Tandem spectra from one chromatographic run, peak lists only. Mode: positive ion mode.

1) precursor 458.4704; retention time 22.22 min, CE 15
M/Z height
107.0479 3
114.0885 3
135.0677 2
144.0837 2
159.0714 4
160.9003 2
165.0660 2
189.0446 2
198.2260 4
200.2333 7
208.1129 4
212.2371 32
213.2359 2
226.0233 2
230.2501 3
231.1261 2
240.2399 2
257.0612 2
270.1829 4
298.6870 2
304.3498 2
304.7770 2
319.2996 2
322.6514 3
341.0207 8
349.1384 3
359.2812 5
366.4094 72
367.4120 25
368.4098 5
384.4394 2
390.3797 2
400.9753 3
405.2246 2
424.2458 2
458.4694 100

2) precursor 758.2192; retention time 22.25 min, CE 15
M/Z height
147.0655 25
148.0670 4
149.0457 4
207.0296 10
207.0368 7
208.0320 4
221.0845 26
222.0819 3
225.0405 2
267.0006 10
268.0027 5
281.0502 100
282.0509 22
282.0571 8
283.0425 3
283.0493 11
326.9659 10
327.9641 5
328.9624 2
341.0166 40
342.0131 5
342.0206 12
343.0144 4
355.0682 17
356.0713 4
357.0667 2
400.9809 3
415.0340 12
417.0322 4
429.0853 13
430.0864 4
431.0877 2
503.1051 10
504.1038 5
505.1001 6
758.2131 9

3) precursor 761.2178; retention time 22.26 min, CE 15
M/Z height
147.0633 38
147.0676 32
207.0314 59
208.0316 37
221.0828 62
222.0861 38
223.0810 29
281.0494 100
281.0565 41
282.0496 54
282.0572 28
283.0447 32
283.0531 40
284.0468 26
325.9934 15
326.9630 21
327.9605 22
341.0176 82
342.0161 49
343.0134 60
343.0201 26
355.0666 33
361.0211 18
401.9973 17
415.0337 14
416.0428 16
417.0334 41
418.0380 16
429.0877 19
430.0844 29
431.0869 43
432.0782 20
443.3732 17
505.0993 15
625.4941 16
761.2266 39

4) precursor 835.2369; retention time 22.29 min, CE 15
M/Z height
112.8970 14
147.0672 40
149.0480 7
149.0621 13
160.9026 9
207.0292 12
221.0814 31
221.0899 17
222.0855 17
223.0796 17
266.9976 25
268.0009 9
281.0498 24
281.0552 33
282.0509 34
282.0577 10
283.0427 9
283.0540 17
284.0501 10
326.9654 10
328.9631 10
341.0112 8
341.0201 22
343.0121 10
355.0708 56
356.0622 8
356.0719 33
357.0670 100
358.0656 25
402.9788 12
417.0331 15
431.0840 7
563.5052 13
621.3227 7
702.6837 10
835.2454 15

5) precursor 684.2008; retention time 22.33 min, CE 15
M/Z height
112.8972 2
147.0652 24
148.0687 2
149.0446 4
207.0320 30
208.0347 4
221.0840 33
222.0843 8
225.0468 3
266.9984 17
268.0008 4
268.9962 2
281.0496 20
282.0508 4
295.1076 3
324.9841 13
325.9870 4
326.9681 5
341.0171 100
342.0178 33
343.0143 17
344.0143 4
355.0654 16
355.0729 22
356.0695 9
357.0664 3
400.9811 10
400.9897 4
402.9778 3
429.0864 47
430.0883 13
431.0845 7
431.0942 2
474.9977 2
489.0564 3
684.1985 11

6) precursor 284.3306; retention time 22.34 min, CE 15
M/Z height
102.0563 2
110.0971 2
118.9999 3
131.0733 2
149.0707 2
154.0915 2
167.0698 2
175.0747 2
178.9669 2
180.1776 3
184.0335 2
188.1411 3
208.0852 2
208.9713 2
213.1051 2
222.2129 3
222.9341 2
224.9323 2
224.9412 2
225.9133 2
228.1196 1
233.1346 2
237.0614 2
238.1568 2
240.0979 2
240.2270 3
241.2347 3
243.0810 2
245.1999 2
248.9847 2
252.9849 2
253.9526 3
258.1283 2
265.0165 2
270.0874 1
284.3288 100

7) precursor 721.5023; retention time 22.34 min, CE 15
M/Z height
112.8970 8
114.8928 7
114.9576 5
127.9382 100
127.9849 4
185.0757 4
197.1197 3
225.9495 4
266.9955 6
273.1670 6
317.2668 4
349.1259 4
376.6566 3
381.2525 3
437.0993 3
445.3341 4
453.2188 3
466.3622 3
481.4115 4
481.4340 5
482.7219 3
494.4995 3
516.7802 4
540.9875 7
561.2360 5
568.9525 3
586.2145 3
593.9412 4
597.7682 4
599.5273 7
641.2663 4
663.8893 5
683.0605 5
705.6575 4
707.5581 4
721.5055 5

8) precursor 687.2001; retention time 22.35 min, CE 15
M/Z height
112.8966 21
147.0645 52
148.0725 15
207.0328 43
209.0283 51
211.0252 15
221.0840 51
221.0904 26
223.0780 21
223.0850 50
266.9972 28
267.0159 13
268.9986 14
281.0524 21
282.0469 18
284.0448 23
297.0921 17
326.9825 35
326.9928 14
341.0074 15
341.0173 62
342.0184 75
343.0151 100
344.0136 39
344.0266 13
355.0639 14
356.0643 13
357.0677 37
400.9786 20
430.0866 48
430.2678 14
431.0809 40
431.0933 40
432.0850 52
455.3415 16
491.0541 18

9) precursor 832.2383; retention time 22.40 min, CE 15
M/Z height
147.0656 17
148.0663 4
149.0440 5
207.0330 23
208.0344 6
221.0848 48
222.0808 3
222.0857 8
265.0210 7
266.9981 31
267.9992 7
268.9959 3
281.0510 86
282.0530 23
283.0489 9
326.9643 11
326.9837 4
341.0176 42
342.0185 11
355.0690 100
356.0700 40
357.0645 16
357.0726 10
358.0727 3
400.9753 8
400.9860 6
415.0299 9
415.0403 10
416.0421 4
417.0347 12
429.0939 6
430.0821 5
489.0447 4
503.1104 4
504.1092 4
832.2438 12

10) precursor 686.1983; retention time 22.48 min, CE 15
M/Z height
147.0659 24
148.0707 14
149.0619 14
207.0324 52
208.0334 25
209.0269 17
209.0373 14
221.0816 16
221.0879 16
222.0832 18
223.0800 28
254.1785 13
266.9971 25
268.0004 14
268.9988 16
281.0466 14
281.0523 33
282.0508 15
283.0470 32
325.9885 12
341.0154 100
342.0136 47
342.0242 35
343.0076 28
343.0158 90
344.0136 23
355.0689 38
356.0688 41
357.0686 33
402.9797 20
429.0838 31
429.0921 25
430.0837 28
431.0868 69
432.0836 13
686.2002 15

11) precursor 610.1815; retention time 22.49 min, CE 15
M/Z height
112.8954 6
147.0663 20
148.0652 5
149.0485 9
207.0319 9
221.0849 57
222.0864 5
223.0847 4
225.0429 3
248.9876 4
250.9698 4
265.0186 9
266.0191 7
266.9920 14
266.9999 81
268.0007 18
268.9944 8
281.0493 43
282.0511 8
283.0528 6
285.0101 4
326.9633 5
341.0162 4
355.0696 100
356.0649 10
356.0743 19
357.0638 12
357.0725 7
384.9527 5
400.9834 31
402.9799 4
415.0332 7
489.0466 4
489.0565 5
491.0600 6
610.1848 9

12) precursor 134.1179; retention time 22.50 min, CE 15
M/Z height
110.0971 26
116.9730 19
121.0894 18
134.1184 100

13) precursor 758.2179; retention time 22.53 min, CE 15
M/Z height
147.0666 28
148.0673 4
149.0448 4
207.0324 22
208.0320 4
221.0847 20
222.0857 3
223.0838 4
225.0440 3
265.0168 4
266.9960 8
267.0009 7
281.0508 100
282.0519 25
283.0486 14
299.0586 3
324.9842 4
326.9648 17
327.9612 5
341.0172 45
342.0164 9
342.0273 4
343.0150 7
355.0678 20
356.0682 4
357.0709 5
415.0355 18
417.0381 5
429.0865 17
430.0850 4
431.0820 3
460.9480 3
503.1068 18
504.1046 4
505.1122 4
758.2167 11

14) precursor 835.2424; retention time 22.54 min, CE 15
M/Z height
147.0654 30
207.0318 29
221.0818 26
221.0877 52
221.0934 16
222.0802 26
222.0877 35
223.0766 14
223.0868 30
266.9962 65
267.9981 20
268.9920 28
268.9992 20
277.3076 13
281.0503 89
282.0528 45
283.0462 49
284.0471 15
326.9646 23
341.0145 30
342.0178 16
343.0171 29
345.0070 13
355.0713 100
356.0694 78
356.0785 38
357.0672 99
357.0799 17
358.0658 44
359.0621 12
402.9806 29
417.0316 15
430.0921 13
431.0990 14
742.6519 23
809.5838 11

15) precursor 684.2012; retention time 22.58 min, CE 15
M/Z height
147.0662 21
207.0320 36
208.0331 5
209.0302 6
221.0837 42
222.0835 5
225.0429 3
266.9917 5
266.9996 19
267.9951 4
281.0508 23
282.0470 3
282.0562 5
283.0495 4
295.1036 4
324.9820 9
324.9916 5
325.9843 3
326.9832 3
341.0177 100
342.0158 27
343.0142 14
355.0694 36
356.0704 11
357.0677 11
400.9813 8
400.9905 6
401.9839 7
429.0862 48
430.0891 19
431.0851 14
432.0829 3
475.0061 3
543.0701 7
684.1943 11
684.2079 7

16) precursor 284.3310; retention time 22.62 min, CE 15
M/Z height
116.0600 2
119.0382 1
121.1017 1
123.1129 3
135.1136 2
137.0957 2
142.9634 2
145.0685 2
146.1078 2
147.1052 2
157.0983 1
164.9295 1
182.0834 1
188.1388 2
196.1163 3
200.0889 1
206.0183 1
209.1285 1
210.0900 1
211.1259 1
212.9694 1
224.9551 2
225.1388 2
227.1108 2
230.1160 1
230.7431 2
242.2383 2
250.9623 1
250.9707 1
251.9707 2
267.1890 1
268.2954 2
270.2454 1
279.9623 2
284.3312 100

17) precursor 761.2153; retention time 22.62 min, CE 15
M/Z height
112.8945 8
147.0650 46
149.0437 17
207.0329 27
208.0323 21
209.0298 27
221.0796 20
221.0870 13
222.0836 11
223.0822 32
225.0413 11
267.0024 9
267.9982 12
281.0451 20
281.0531 100
282.0512 84
283.0483 86
283.0590 12
284.0541 23
285.0417 9
326.9744 18
328.9589 10
329.9666 9
330.9740 11
341.0204 41
342.0179 37
343.0144 37
343.0226 20
355.0676 13
357.0649 28
429.0894 9
430.0867 16
431.0928 24
459.2874 8
506.0998 17
761.2236 27

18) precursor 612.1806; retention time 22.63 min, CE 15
M/Z height
112.8954 17
147.0654 57
148.0685 13
149.0459 22
149.0611 15
176.8732 17
207.0287 10
221.0780 11
221.0851 65
222.0854 31
223.0748 14
223.0835 32
227.2028 14
248.9889 13
266.9939 41
267.0036 40
267.9987 100
268.9931 37
281.0522 77
282.0521 54
283.2644 19
355.0721 57
355.0863 15
356.0702 70
356.0816 11
357.0584 15
357.0711 73
358.0685 27
358.0759 10
359.0780 10
402.9772 15
402.9888 10
416.0383 15
417.0374 14
446.3278 13
612.1849 12

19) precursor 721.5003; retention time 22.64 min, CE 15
M/Z height
114.8900 38
114.8950 44
162.9036 44
195.8821 40
215.0941 42
225.1639 34
228.0967 52
252.8457 34
269.2460 55
270.2553 82
281.0536 34
306.2208 42
313.2668 37
322.7061 53
326.9655 34
338.6938 90
343.0671 34
360.7488 45
365.3005 55
370.3681 34
403.2340 56
429.7098 40
462.3060 47
480.7740 34
489.2209 35
490.1688 45
554.4664 39
558.3275 37
580.3593 50
586.2369 48
627.5618 56
653.2460 37
672.5656 100
693.4667 48
702.4017 37
705.0484 37

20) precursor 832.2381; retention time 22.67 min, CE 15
M/Z height
112.8941 2
147.0654 25
148.0659 2
207.0327 19
221.0845 54
222.0829 9
222.0892 2
223.0782 3
223.0908 2
266.9975 26
267.9964 3
268.0021 4
269.0002 9
281.0512 79
282.0511 14
283.0463 9
326.9650 17
327.9651 3
341.0169 30
342.0123 10
343.0108 2
355.0683 100
356.0692 38
357.0602 5
357.0681 18
400.9734 4
400.9803 9
415.0265 5
415.0394 15
416.0347 6
429.0881 8
429.0982 2
430.0887 3
489.0525 3
504.1074 5
832.2422 15

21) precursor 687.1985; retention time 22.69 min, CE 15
M/Z height
147.0678 21
148.0695 7
176.8782 6
195.8056 18
207.0349 25
208.0331 7
209.0254 7
209.0308 16
221.0821 16
221.0865 11
222.0850 12
266.9979 7
267.0106 8
268.0018 7
268.9991 15
281.0523 19
282.0552 12
283.0415 6
283.0490 12
324.9817 10
325.9834 8
341.0220 47
342.0133 33
342.0229 16
343.0153 100
355.0613 18
356.0704 13
357.0695 26
400.9666 6
401.9806 8
429.0846 12
430.0844 20
431.0872 49
431.8082 5
432.0841 7
432.0954 7

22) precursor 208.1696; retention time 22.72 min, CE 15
M/Z height
107.0637 2
121.0163 2
134.0595 3
135.0736 3
137.0793 3
148.0771 7
150.0895 2
150.0940 3
150.0997 2
151.0994 4
153.1358 2
153.1400 2
162.0918 19
163.0972 5
163.1012 2
164.1043 5
165.1128 9
169.1005 2
176.1075 23
177.1159 21
178.1225 45
179.1171 3
179.1263 5
179.1534 2
192.1356 37
192.1404 46
193.1455 60
193.1694 7
194.1453 2
194.1519 6
194.1759 2
194.9411 2
195.9279 2
197.9414 2
199.9158 2
208.1702 100

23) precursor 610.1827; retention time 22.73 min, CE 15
M/Z height
147.0663 28
148.0654 4
207.0333 10
209.0279 4
221.0831 53
222.0819 8
222.0909 7
223.0788 4
250.9663 4
252.9630 4
265.0195 14
266.9997 100
267.9998 19
268.9954 11
281.0508 60
282.0468 5
282.0533 20
283.0450 6
283.0553 6
283.2597 5
285.0100 4
326.9652 20
355.0697 98
356.0711 54
357.0587 8
357.0691 14
357.0753 13
358.0716 4
371.1019 3
384.9533 4
400.9840 40
401.9806 8
401.9921 7
415.0275 6
415.0389 5
610.1789 3

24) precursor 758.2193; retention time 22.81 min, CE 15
M/Z height
125.0037 5
147.0656 24
148.0651 5
149.0467 4
207.0332 14
208.0293 3
221.0842 31
222.0855 5
223.0832 4
225.0428 3
265.0197 5
266.9940 4
267.0018 6
281.0512 100
282.0505 25
283.0486 14
324.9832 6
326.9605 6
326.9671 10
341.0172 43
342.0146 13
343.0107 6
355.0684 21
357.0669 5
373.3356 8
400.9819 3
415.0255 3
415.0346 12
416.0380 3
429.0836 12
429.0932 7
455.7924 4
503.0984 7
503.1105 6
504.1045 5
758.2123 10

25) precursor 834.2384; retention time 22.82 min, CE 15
M/Z height
147.0651 28
149.0439 10
207.0311 26
208.0333 18
221.0848 79
222.0867 25
223.0818 15
239.0943 8
266.9980 62
267.9944 17
268.0029 22
268.9957 15
281.0505 82
282.0431 14
282.0544 54
283.0502 30
284.0513 9
326.9616 18
326.9707 8
327.9659 9
341.0166 35
342.0184 8
355.0673 100
355.0798 18
356.0696 100
357.0700 54
358.0666 11
359.0615 7
402.9810 7
415.0359 12
417.0319 10
418.0361 11
430.0879 7
431.0931 9
810.6137 6
834.2343 27

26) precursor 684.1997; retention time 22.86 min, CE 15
M/Z height
147.0664 28
148.0670 5
149.0466 8
207.0324 40
208.0291 6
208.0378 4
221.0852 40
222.0848 7
222.0924 2
223.0640 4
225.0433 3
265.0177 3
266.9980 29
267.9951 4
268.0049 3
281.0508 22
282.0544 14
324.9801 3
324.9876 11
325.9880 3
326.9824 3
341.0173 100
342.0177 35
343.0115 14
343.0196 7
344.0234 3
355.0702 45
356.0687 11
357.0668 6
400.9833 12
401.9886 2
429.0886 43
430.0786 5
430.0918 16
431.0858 12
684.1959 9

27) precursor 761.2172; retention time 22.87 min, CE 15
M/Z height
147.0649 36
150.0672 8
176.8749 12
207.0299 10
207.0351 14
209.0307 19
221.0837 20
266.9997 8
267.9966 12
269.9962 8
281.0492 100
282.0514 35
283.0436 26
283.0522 40
284.0469 10
326.9647 20
327.9626 17
328.9659 22
329.9648 9
341.0156 27
342.0127 8
343.0079 9
343.0177 35
355.0651 9
357.0587 9
357.0688 12
361.0263 9
415.0346 10
417.0267 9
417.0350 21
430.0911 9
431.0838 15
504.1107 8
505.1045 16
667.1984 8
761.2192 13

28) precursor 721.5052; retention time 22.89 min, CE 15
M/Z height
112.8954 52
116.8953 13
129.1251 24
133.0864 14
151.0948 25
194.8824 16
214.1456 13
232.1552 17
250.2013 19
256.2317 19
312.7854 19
318.7975 19
318.8623 17
329.1890 20
362.7682 26
368.7968 15
373.3899 43
382.3839 14
433.2467 19
459.2927 15
465.3719 32
475.0351 13
502.7677 25
541.5096 14
550.3163 17
556.0527 14
556.2177 19
560.5474 26
561.3320 14
577.8227 15
663.4569 13
696.5958 14
698.3733 15
706.4653 15
711.8778 19
721.4978 100

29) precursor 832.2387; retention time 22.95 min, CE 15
M/Z height
147.0670 17
149.0465 3
207.0332 16
208.0332 6
221.0856 45
222.0838 6
223.0781 3
223.0840 3
266.9980 36
267.9933 2
268.0027 4
281.0511 72
282.0503 16
283.0464 11
295.0997 3
326.9665 11
327.9637 5
341.0170 24
342.0200 9
343.0169 7
355.0686 100
356.0710 32
357.0672 11
358.0690 4
400.9771 5
400.9867 4
402.9868 2
415.0280 3
415.0376 8
416.0336 4
417.0374 4
429.0905 8
503.0985 3
503.1100 4
504.0970 2
832.2391 12

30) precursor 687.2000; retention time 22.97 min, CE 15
M/Z height
147.0653 46
148.0659 15
149.0647 14
207.0316 31
208.0298 12
209.0338 15
221.0839 48
222.0901 21
223.0830 28
266.9994 35
267.0170 13
268.9975 19
269.9956 12
281.0458 11
282.0531 10
283.0499 20
297.1026 12
325.9836 16
326.9882 19
327.9803 13
341.0112 13
341.0218 48
342.0189 31
343.0164 100
344.0108 28
344.0241 19
355.0703 25
357.0683 20
359.0678 13
401.9826 11
429.0907 11
430.0869 20
430.0973 17
431.0853 48
432.0931 21
685.3930 12

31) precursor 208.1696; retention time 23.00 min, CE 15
M/Z height
106.0283 2
108.0459 2
109.0641 2
111.0857 3
115.0543 2
116.9566 2
121.1365 1
126.0921 1
127.0745 2
136.0762 2
138.1151 2
138.9793 1
149.0799 2
150.0936 2
151.0984 7
151.1238 4
152.1052 2
162.0913 15
163.0977 1
165.1120 5
167.2137 2
175.1227 2
176.1077 24
177.1122 9
177.1203 1
177.1373 2
178.1224 61
179.1258 5
192.0985 1
192.1380 95
193.1451 66
193.1702 8
194.1407 1
194.1504 4
194.1704 3
208.1698 100

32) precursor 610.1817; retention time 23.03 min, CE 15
M/Z height
147.0655 22
147.0703 4
149.0473 4
207.0346 6
221.0840 42
222.0842 6
223.0802 5
225.0480 4
250.9655 5
265.0185 10
266.9991 74
267.9963 12
268.0029 8
268.9985 7
281.0455 35
281.0536 37
282.0454 7
282.0542 9
283.0479 4
283.2616 3
285.0135 3
326.9599 7
326.9691 5
355.0681 100
356.0674 13
356.0749 16
357.0647 14
357.0724 11
358.0710 4
384.9453 4
400.9828 26
401.9839 9
402.9764 4
415.0387 8
416.0334 4
497.1242 4

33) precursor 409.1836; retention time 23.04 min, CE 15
M/Z height
107.0729 26
109.0985 15
112.8953 16
116.9507 16
134.0979 40
152.0622 22
172.0835 18
177.1598 25
178.1574 19
178.1677 15
190.1563 14
190.9111 34
201.2003 20
206.0168 24
214.1595 17
230.2073 14
246.1852 18
256.1230 22
260.7520 87
265.2155 17
268.2056 19
268.2712 37
276.8693 19
284.1501 28
288.1201 21
302.8133 16
317.6925 39
327.0602 23
327.0711 39
327.0878 15
339.1512 24
374.3550 34
375.3098 48
385.3694 28
391.1130 16
409.1871 100

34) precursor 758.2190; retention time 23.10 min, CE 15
M/Z height
112.8958 3
147.0663 28
149.0479 3
207.0318 15
208.0322 3
221.0849 30
222.0836 6
223.0809 4
225.0416 3
265.0224 3
266.0234 3
266.9985 14
268.0006 3
268.9948 3
281.0516 100
282.0522 33
283.0491 9
283.0564 4
299.0625 6
324.9907 4
326.9631 12
327.9664 8
341.0178 44
342.0174 13
343.0157 8
355.0702 16
356.0708 3
357.0670 3
415.0362 18
429.0755 3
429.0896 14
430.0829 6
503.0967 4
503.1077 7
504.1072 10
758.2174 10

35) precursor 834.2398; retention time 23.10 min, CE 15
M/Z height
147.0656 38
149.0460 11
207.0339 35
208.0345 12
221.0845 82
222.0879 21
223.0822 21
265.0236 7
266.9994 69
268.0005 10
268.9944 8
269.0050 15
281.0497 100
282.0487 27
282.0575 13
283.0479 41
326.9628 11
339.2509 12
341.0175 44
342.0218 12
343.0137 27
355.0678 86
355.0755 65
356.0711 89
357.0671 82
358.0610 8
400.9848 11
401.9862 12
415.0280 11
415.0366 9
416.0307 21
429.0902 12
430.0872 8
479.7412 8
505.1073 8
834.2344 32

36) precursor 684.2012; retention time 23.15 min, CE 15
M/Z height
147.0668 22
149.0450 7
207.0299 18
207.0349 14
208.0315 4
208.0369 4
221.0840 38
222.0859 6
223.0771 2
250.9693 3
266.9990 27
268.0012 5
268.9948 4
281.0505 18
282.0481 4
282.0608 4
283.0466 3
324.9876 8
341.0174 100
342.0194 28
343.0039 3
343.0131 8
343.0246 5
347.3536 2
355.0700 27
356.0621 3
356.0688 8
357.0611 4
357.0681 7
400.9838 9
401.9809 5
429.0878 43
430.0811 9
430.0941 6
431.0872 10
684.1992 7

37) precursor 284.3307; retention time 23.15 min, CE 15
M/Z height
100.9856 3
104.0634 2
106.0845 1
109.0835 2
152.0603 2
164.9463 2
165.9645 2
167.0719 5
170.1515 2
172.1102 4
180.0991 2
186.0937 2
190.1346 2
193.0232 2
193.9948 1
194.9534 2
202.9650 1
204.8593 2
214.1465 7
216.9417 2
224.0433 3
225.1552 2
226.1178 2
226.1301 2
228.1233 2
236.1274 2
240.2360 3
246.1334 3
247.0137 2
250.9684 2
251.9716 1
252.9465 2
254.9247 2
266.9961 4
268.9912 2
284.3294 100

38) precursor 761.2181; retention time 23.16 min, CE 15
M/Z height
112.8964 34
147.0652 62
207.0305 24
207.0355 16
209.0310 16
221.0836 81
222.0865 21
223.0790 28
224.0847 18
266.9971 14
281.0454 48
281.0526 66
281.0594 29
282.0500 71
283.0383 15
283.0476 77
283.0639 15
284.0515 17
327.9678 15
328.9595 16
341.0181 31
342.0181 39
343.0135 100
344.0156 19
355.0709 25
357.0683 36
417.0278 14
417.0383 20
418.0344 17
430.0825 18
431.0834 32
475.0069 14
504.1085 48
505.1093 32
683.4660 16
761.2178 30

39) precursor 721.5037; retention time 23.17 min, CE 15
M/Z height
112.8942 36
112.8987 56
133.0864 46
176.8733 29
178.8716 46
189.1371 42
192.8216 24
277.0695 57
291.2298 27
308.3343 25
338.3401 29
339.1312 23
341.0169 64
364.8146 24
370.7592 35
395.3993 32
398.6675 29
408.7417 21
414.4061 31
460.6848 27
472.6764 23
484.3849 38
490.9485 39
492.1938 27
499.1098 24
511.4076 25
560.6752 29
575.3674 27
585.2769 22
597.6268 39
678.3267 22
680.5211 23
693.1854 32
698.4930 33
717.3485 38
721.5125 100

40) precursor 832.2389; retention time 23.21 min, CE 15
M/Z height
137.9225 29
147.0654 22
148.0675 6
149.0450 3
207.0338 17
208.0346 3
221.0842 45
222.0861 10
223.0814 7
267.0000 32
267.0078 7
267.9990 6
281.0514 80
282.0505 22
283.0411 3
283.0506 12
299.0645 3
324.9867 3
326.9640 17
341.0170 27
342.0205 8
343.0109 4
355.0693 100
356.0685 34
357.0662 13
400.9812 8
400.9899 7
401.9788 5
415.0353 16
416.0375 4
417.0363 5
429.0872 10
430.0917 4
503.1001 4
503.1115 4
832.2409 10

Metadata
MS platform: Waters SYNAPT G2-S
